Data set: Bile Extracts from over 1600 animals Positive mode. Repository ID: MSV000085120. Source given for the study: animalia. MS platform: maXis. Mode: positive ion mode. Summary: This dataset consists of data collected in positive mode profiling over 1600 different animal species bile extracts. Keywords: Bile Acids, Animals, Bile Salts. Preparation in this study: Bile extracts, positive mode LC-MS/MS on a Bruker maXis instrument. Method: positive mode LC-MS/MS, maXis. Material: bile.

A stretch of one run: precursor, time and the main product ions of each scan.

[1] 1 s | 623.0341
<peaks>
{393.970, 220},
{413.976, 194},
{415.973, 150},
{455.990, 203},
{475.996, 288},
{477.990, 446},
{540.004, 999},
{541.008, 135},
{558.014, 359},
{623.032, 987}
</peaks>

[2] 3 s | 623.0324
<peaks>
{393.968, 219},
{413.976, 167},
{415.975, 154},
{455.986, 180},
{475.995, 201},
{477.988, 410},
{540.004, 999},
{541.013, 131},
{558.017, 294},
{623.033, 978}
</peaks>

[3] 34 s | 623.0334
<peaks>
{351.962, 100},
{393.970, 205},
{413.973, 150},
{415.973, 145},
{455.986, 195},
{475.992, 244},
{477.988, 347},
{540.006, 999},
{558.017, 309},
{623.033, 806}
</peaks>

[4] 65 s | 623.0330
<peaks>
{331.955, 118},
{393.972, 236},
{413.977, 178},
{455.987, 181},
{475.993, 243},
{477.990, 372},
{540.006, 999},
{541.010, 114},
{558.016, 279},
{623.032, 989}
</peaks>

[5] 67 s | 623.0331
<peaks>
{351.960, 129},
{393.970, 209},
{413.977, 135},
{415.972, 145},
{455.990, 196},
{475.995, 264},
{477.989, 465},
{540.006, 999},
{558.016, 347},
{623.032, 949}
</peaks>

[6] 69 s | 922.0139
<peaks>
{789.997, 47},
{922.012, 999}
</peaks>

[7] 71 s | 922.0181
<peaks>
{135.003, 71},
{261.973, 49},
{446.034, 47},
{470.983, 58},
{789.954, 103},
{922.008, 999}
</peaks>

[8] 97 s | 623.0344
<peaks>
{331.955, 112},
{393.971, 197},
{413.976, 150},
{415.973, 139},
{455.984, 200},
{475.994, 234},
{477.992, 378},
{540.006, 999},
{558.018, 305},
{623.033, 996}
</peaks>

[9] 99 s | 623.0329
<peaks>
{393.971, 233},
{413.977, 177},
{415.971, 133},
{455.987, 209},
{475.994, 264},
{477.991, 386},
{540.006, 999},
{541.007, 126},
{558.018, 320},
{623.030, 889}
</peaks>

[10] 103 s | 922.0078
<peaks>
{299.193, 66},
{509.381, 50},
{677.933, 47},
{741.111, 47},
{789.984, 52},
{922.012, 999}
</peaks>

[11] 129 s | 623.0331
<peaks>
{331.952, 123},
{393.969, 250},
{413.977, 142},
{455.987, 207},
{475.994, 251},
{477.989, 382},
{540.006, 999},
{541.007, 132},
{558.019, 321},
{623.031, 882}
</peaks>

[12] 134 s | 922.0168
<peaks>
{158.951, 51},
{299.128, 53},
{301.140, 54},
{563.930, 48},
{613.071, 55},
{790.005, 64},
{791.456, 50},
{901.921, 48},
{922.017, 999}
</peaks>

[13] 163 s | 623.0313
<peaks>
{331.955, 153},
{393.966, 202},
{415.969, 147},
{455.988, 191},
{475.994, 210},
{477.988, 385},
{540.007, 999},
{541.006, 148},
{558.019, 365},
{623.032, 909}
</peaks>

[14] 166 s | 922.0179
<peaks>
{301.080, 243},
{572.058, 52},
{922.016, 999}
</peaks>

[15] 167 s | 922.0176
<peaks>
{164.920, 49},
{299.100, 46},
{302.076, 73},
{382.099, 52},
{418.114, 46},
{643.999, 43},
{678.010, 45},
{789.935, 75},
{789.994, 69},
{922.014, 999}
</peaks>

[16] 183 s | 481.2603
<peaks>
{109.107, 40},
{120.082, 64},
{139.080, 41},
{184.078, 155},
{193.082, 55},
{196.130, 42},
{222.069, 46},
{300.133, 43},
{301.145, 43},
{481.258, 999}
</peaks>

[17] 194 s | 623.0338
<peaks>
{331.953, 157},
{393.968, 254},
{413.974, 146},
{415.973, 147},
{455.988, 202},
{475.994, 321},
{477.989, 427},
{540.005, 999},
{558.017, 356},
{623.033, 895}
</peaks>

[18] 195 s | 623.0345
<peaks>
{393.968, 194},
{413.978, 168},
{415.974, 126},
{455.986, 173},
{475.991, 200},
{477.991, 368},
{540.005, 999},
{541.009, 147},
{558.014, 318},
{623.029, 854}
</peaks>

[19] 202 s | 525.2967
<peaks>
{126.008, 61},
{185.137, 54},
{319.202, 65},
{331.203, 49},
{382.271, 77},
{400.281, 409},
{401.217, 75},
{401.278, 135},
{507.278, 88},
{525.298, 999}
</peaks>

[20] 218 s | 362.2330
<peaks>
{163.118, 73},
{197.097, 83},
{215.177, 59},
{223.108, 59},
{243.141, 78},
{282.079, 59},
{297.156, 61},
{344.195, 67},
{360.208, 101},
{362.233, 999}
</peaks>

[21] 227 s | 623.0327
<peaks>
{331.951, 100},
{393.971, 188},
{413.979, 126},
{415.972, 164},
{455.984, 191},
{475.990, 204},
{477.987, 319},
{540.006, 999},
{558.016, 304},
{623.031, 942}
</peaks>

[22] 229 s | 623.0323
<peaks>
{393.974, 210},
{413.976, 127},
{415.973, 171},
{455.988, 168},
{475.996, 186},
{477.988, 371},
{540.006, 999},
{541.006, 133},
{558.017, 331},
{623.031, 951}
</peaks>

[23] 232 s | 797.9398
<peaks>
{335.231, 188},
{460.247, 725},
{462.261, 396},
{476.254, 207},
{478.259, 999},
{479.262, 276},
{496.263, 583},
{514.284, 289},
{552.258, 189},
{554.274, 447}
</peaks>

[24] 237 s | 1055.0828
<peaks>
{478.263, 691},
{479.265, 185},
{496.270, 641},
{497.280, 149},
{514.284, 999},
{515.287, 320},
{532.295, 527},
{533.297, 149},
{1045.570, 190},
{1046.576, 117}
</peaks>

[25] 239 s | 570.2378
<peaks>
{104.104, 93},
{133.104, 80},
{184.073, 838},
{185.074, 115},
{185.139, 81},
{550.291, 95},
{552.216, 146},
{567.287, 80},
{568.240, 120},
{570.238, 999}
</peaks>

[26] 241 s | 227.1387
<peaks>
{96.988, 42},
{97.030, 999},
{107.088, 52},
{114.056, 181},
{129.064, 187},
{132.068, 72},
{147.118, 47},
{155.054, 45},
{157.062, 898},
{182.107, 39}
</peaks>

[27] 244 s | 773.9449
<peaks>
{337.252, 157},
{338.255, 40},
{462.266, 999},
{463.270, 293},
{464.268, 88},
{480.276, 417},
{481.280, 128},
{498.287, 280},
{499.290, 87},
{516.298, 106}
</peaks>

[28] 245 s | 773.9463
<peaks>
{337.252, 149},
{462.266, 999},
{463.270, 304},
{464.268, 83},
{480.277, 417},
{481.280, 124},
{482.279, 40},
{498.288, 275},
{499.291, 80},
{516.298, 99}
</peaks>

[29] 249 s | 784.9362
<peaks>
{337.253, 157},
{462.265, 915},
{463.269, 301},
{480.278, 389},
{481.281, 112},
{498.287, 190},
{502.259, 103},
{520.270, 248},
{538.280, 999},
{539.286, 256}
</peaks>

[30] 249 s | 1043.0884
<peaks>
{462.267, 650},
{480.277, 665},
{481.281, 188},
{498.287, 717},
{499.289, 258},
{516.298, 437},
{538.280, 999},
{539.284, 275},
{1031.597, 442},
{1032.599, 264}
</peaks>

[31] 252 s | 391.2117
<peaks>
{165.095, 150},
{179.106, 190},
{189.090, 211},
{193.121, 134},
{207.103, 999},
{223.099, 493},
{224.102, 132},
{297.149, 192},
{329.169, 159},
{373.203, 242}
</peaks>

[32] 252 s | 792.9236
<peaks>
{337.254, 245},
{462.267, 999},
{463.272, 296},
{464.267, 101},
{480.278, 274},
{481.276, 132},
{498.290, 105},
{500.213, 147},
{538.276, 253},
{554.249, 70}
</peaks>

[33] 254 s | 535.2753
<peaks>
{148.005, 458},
{337.252, 387},
{395.256, 205},
{413.267, 253},
{462.267, 999},
{463.268, 332},
{484.248, 465},
{500.217, 161},
{502.260, 311},
{520.268, 227}
</peaks>

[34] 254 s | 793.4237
<peaks>
{337.253, 277},
{462.266, 999},
{463.268, 311},
{480.276, 358},
{481.282, 119},
{498.286, 137},
{500.212, 138},
{520.263, 103},
{538.281, 418},
{539.284, 89}
</peaks>

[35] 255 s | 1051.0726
<peaks>
{462.266, 545},
{463.268, 178},
{480.276, 391},
{481.287, 163},
{498.289, 383},
{499.285, 123},
{516.295, 238},
{538.279, 999},
{539.281, 231},
{1031.598, 161}
</peaks>

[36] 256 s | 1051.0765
<peaks>
{462.268, 522},
{463.270, 159},
{480.277, 447},
{481.278, 146},
{498.288, 441},
{499.295, 159},
{516.301, 227},
{538.280, 999},
{539.282, 253},
{1032.599, 118}
</peaks>

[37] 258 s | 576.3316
<peaks>
{126.022, 121},
{184.077, 126},
{208.069, 167},
{213.165, 175},
{227.144, 372},
{319.240, 224},
{337.252, 719},
{338.255, 205},
{462.262, 999},
{463.265, 523}
</peaks>

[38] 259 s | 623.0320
<peaks>
{331.953, 129},
{393.972, 235},
{413.977, 148},
{415.972, 149},
{455.988, 201},
{475.994, 217},
{477.989, 383},
{540.005, 999},
{558.016, 340},
{623.032, 924}
</peaks>

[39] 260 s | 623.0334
<peaks>
{331.954, 169},
{393.969, 263},
{413.977, 177},
{415.970, 143},
{455.987, 248},
{475.995, 230},
{477.990, 432},
{540.006, 999},
{558.017, 386},
{623.033, 938}
</peaks>

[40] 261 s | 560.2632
<peaks>
{179.100, 26},
{184.080, 47},
{189.090, 26},
{337.257, 30},
{524.260, 36},
{540.230, 27},
{554.228, 48},
{557.219, 28},
{558.244, 84},
{560.264, 999}
</peaks>

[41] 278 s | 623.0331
<peaks>
{393.968, 185},
{413.978, 138},
{415.972, 119},
{455.991, 157},
{475.995, 248},
{477.986, 372},
{540.006, 999},
{541.013, 110},
{558.018, 311},
{623.032, 895}
</peaks>

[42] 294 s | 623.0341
<peaks>
{393.970, 224},
{413.981, 184},
{415.969, 172},
{455.990, 240},
{475.998, 229},
{477.990, 421},
{540.006, 999},
{541.010, 138},
{558.016, 365},
{623.032, 878}
</peaks>

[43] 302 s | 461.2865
<peaks>
{107.087, 999},
{108.013, 539},
{119.090, 522},
{157.097, 679},
{184.070, 713},
{224.150, 724},
{233.116, 870},
{409.198, 640},
{421.152, 629},
{437.173, 528}
</peaks>

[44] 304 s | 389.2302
<peaks>
{175.113, 262},
{261.101, 216},
{285.189, 267},
{314.171, 220},
{327.077, 212},
{331.186, 198},
{357.162, 275},
{371.167, 238},
{371.215, 999},
{387.217, 716}
</peaks>

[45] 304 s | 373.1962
<peaks>
{133.100, 98},
{147.120, 102},
{163.150, 94},
{175.108, 100},
{177.129, 122},
{189.169, 134},
{321.275, 100},
{356.295, 95},
{371.179, 141},
{373.198, 999}
</peaks>

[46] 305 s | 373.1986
<peaks>
{135.082, 49},
{159.108, 60},
{184.076, 47},
{202.088, 62},
{215.182, 52},
{229.165, 48},
{335.177, 49},
{340.274, 76},
{371.181, 162},
{373.199, 999}
</peaks>

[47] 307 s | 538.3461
<peaks>
{104.109, 279},
{147.972, 56},
{148.003, 231},
{184.076, 999},
{185.078, 194},
{395.250, 102},
{413.265, 122},
{484.239, 95},
{502.258, 108},
{520.308, 56}
</peaks>

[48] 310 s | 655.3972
<peaks>
{300.213, 120},
{327.157, 121},
{329.208, 303},
{337.177, 237},
{339.163, 207},
{339.194, 252},
{355.186, 367},
{357.204, 999},
{358.207, 197},
{371.215, 151}
</peaks>

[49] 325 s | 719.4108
<peaks>
{184.076, 48},
{357.203, 242},
{358.201, 64},
{375.213, 37},
{383.215, 55},
{385.198, 999},
{386.200, 272},
{387.214, 185},
{388.215, 54}
</peaks>

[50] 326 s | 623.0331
<peaks>
{331.954, 151},
{393.971, 251},
{413.979, 141},
{415.974, 165},
{455.986, 208},
{475.994, 236},
{477.990, 436},
{540.007, 999},
{558.014, 328},
{623.030, 936}
</peaks>

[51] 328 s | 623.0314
<peaks>
{393.971, 252},
{413.980, 134},
{415.975, 168},
{455.986, 188},
{475.992, 235},
{477.985, 345},
{540.003, 999},
{541.009, 151},
{558.018, 327},
{623.032, 939}
</peaks>

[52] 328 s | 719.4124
<peaks>
{184.075, 89},
{354.264, 122},
{355.189, 47},
{355.269, 49},
{357.201, 431},
{358.200, 56},
{385.199, 999},
{386.197, 253},
{387.210, 70},
{387.249, 76}
</peaks>

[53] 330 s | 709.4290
<peaks>
{271.207, 53},
{289.217, 52},
{290.220, 43},
{317.210, 66},
{355.184, 64},
{357.202, 440},
{358.207, 107},
{359.217, 56},
{375.213, 999},
{376.219, 171}
</peaks>

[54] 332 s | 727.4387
<peaks>
{184.072, 90},
{357.205, 87},
{358.214, 52},
{359.217, 153},
{359.256, 61},
{373.207, 48},
{375.214, 999},
{376.219, 279},
{377.225, 61},
{407.229, 62}
</peaks>

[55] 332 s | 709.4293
<peaks>
{184.074, 140},
{341.212, 44},
{343.192, 60},
{355.191, 53},
{357.204, 199},
{358.208, 49},
{359.241, 61},
{375.214, 999},
{376.214, 125},
{407.241, 131}
</peaks>

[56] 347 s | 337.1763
<peaks>
{159.122, 59},
{173.130, 47},
{187.113, 94},
{187.148, 60},
{191.148, 48},
{200.147, 43},
{201.165, 75},
{213.163, 65},
{271.210, 62},
{337.174, 999}
</peaks>

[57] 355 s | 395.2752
<peaks>
{121.106, 76},
{149.134, 68},
{184.069, 130},
{271.206, 74},
{339.183, 115},
{361.176, 110},
{393.206, 71},
{393.233, 116},
{393.266, 122},
{395.277, 999}
</peaks>

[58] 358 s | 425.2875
<peaks>
{151.113, 72},
{161.131, 72},
{171.107, 73},
{184.077, 229},
{213.163, 128},
{255.206, 72},
{323.208, 80},
{363.273, 78},
{423.321, 146},
{425.288, 999}
</peaks>

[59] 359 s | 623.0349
<peaks>
{351.962, 126},
{393.974, 294},
{413.974, 209},
{415.968, 172},
{455.988, 209},
{475.991, 264},
{477.991, 402},
{540.005, 999},
{558.024, 429},
{623.033, 860}
</peaks>

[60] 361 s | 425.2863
<peaks>
{159.120, 40},
{184.075, 144},
{199.148, 42},
{231.135, 42},
{255.212, 53},
{309.188, 39},
{364.188, 36},
{379.167, 47},
{422.388, 43},
{425.283, 999}
</peaks>
